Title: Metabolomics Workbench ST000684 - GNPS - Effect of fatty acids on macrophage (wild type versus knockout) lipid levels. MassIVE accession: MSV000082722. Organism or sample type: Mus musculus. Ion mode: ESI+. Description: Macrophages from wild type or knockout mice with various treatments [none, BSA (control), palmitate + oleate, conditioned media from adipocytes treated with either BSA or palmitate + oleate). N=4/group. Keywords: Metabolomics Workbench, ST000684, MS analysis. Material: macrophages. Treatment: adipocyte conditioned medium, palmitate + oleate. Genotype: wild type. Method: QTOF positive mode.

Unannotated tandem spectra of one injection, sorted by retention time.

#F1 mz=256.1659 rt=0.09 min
strong (>30%): 105.033 163.073 239.133 256.162
medium (5-30%): 59.051 84.082 85.040 102.091 113.949 127.085 133.086 154.974 197.088 214.153
weak (<5%): 59.061 77.038 89.060 101.106 117.090 121.099 127.050 131.079 154.090 155.078 173.127 195.952 196.001 196.915 197.120 214.119 215.038 221.148 221.179 238.185 238.220 239.086

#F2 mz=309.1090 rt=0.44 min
strong (>30%): 123.117 236.164 292.201
medium (5-30%): 81.072 170.119 208.172
weak (<5%): 84.082 95.085 121.065 125.070 125.095 128.054 144.926 174.059 190.162 191.122 209.122 218.134 222.148 227.090 227.125 249.101 262.137 277.138 291.204

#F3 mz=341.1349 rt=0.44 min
strong (>30%): 59.062 123.119 152.059 161.055 165.070 176.868 195.096 228.091 229.038 229.085 239.065 253.076 253.122 259.112 259.126 259.144 259.163 281.099 281.173 281.198 309.143 309.158 309.205 323.179 323.221 324.210
medium (5-30%): 131.082 133.102 135.114 211.100 217.086 221.150 231.067 250.139 259.092 267.096

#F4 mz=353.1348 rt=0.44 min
strong (>30%): 59.064 74.098 75.100 122.962 174.056 181.099 202.962 223.104 255.099 263.165 270.966 271.097 271.115 271.135 293.119 293.145 299.194 317.207 318.151 318.179 318.214 321.164 321.212 335.185 335.225 336.217 336.249
medium (5-30%): 131.082 139.076 161.104 217.122 223.071 255.063 263.185 272.202 336.236

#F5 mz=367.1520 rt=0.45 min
strong (>30%): 88.113 89.116
medium (5-30%): 202.961 284.976 285.107 285.123 285.152 322.301 322.332 350.207
weak (<5%): 201.125 224.096 236.130 266.155 269.115 269.136 279.096 280.093 280.104 285.182 289.188 291.193 301.154 304.199 307.087 307.199 309.269 318.180 331.219 332.215 335.217 349.169 349.226 350.167 350.232 350.316

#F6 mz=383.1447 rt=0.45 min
strong (>30%): 301.141
weak (<5%): 59.063 81.071 107.051 109.100 159.119 237.163 279.095 295.125 296.161 301.083 301.203 301.247 307.094 310.195 321.119 323.103 323.120 323.209 351.157 365.193 365.223 365.325 366.227

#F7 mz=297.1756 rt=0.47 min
strong (>30%): 149.023 150.026 206.088 280.163
medium (5-30%): 59.063 205.086
weak (<5%): 81.070 93.039 121.025 121.101 122.028 122.061 123.113 131.080 139.073 153.089 163.111 168.108 177.090 195.081 195.130 196.146 205.119 215.122 219.139 223.096 237.089 237.106 237.158 243.176 265.173 279.156 279.193 279.211 279.236 280.192

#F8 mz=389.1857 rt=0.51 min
strong (>30%): 105.071 389.187
medium (5-30%): 59.064 106.073 107.078 121.067 269.132 336.254 372.232 372.324
weak (<5%): 79.055 88.113 95.081 111.047 122.070 129.055 130.060 131.058 148.070 150.141 177.135 256.951 267.124 268.138 283.113 322.209 340.229 354.226 354.242 371.181 371.202 371.231 372.175 372.205 372.248 372.282

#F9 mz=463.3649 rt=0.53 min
strong (>30%): 88.113 463.365
medium (5-30%): 376.260

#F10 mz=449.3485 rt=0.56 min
strong (>30%): 449.350
medium (5-30%): 74.097 376.260
weak (<5%): 432.184

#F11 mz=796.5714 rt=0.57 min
strong (>30%): 409.163 410.166 421.318
medium (5-30%): 376.259 796.574
weak (<5%): 382.262 398.242 398.258 399.245 404.303 411.166 420.338

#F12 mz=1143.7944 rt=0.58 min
strong (>30%): 376.260 393.287 751.514 768.541 1143.800
weak (<5%): 394.288 769.544
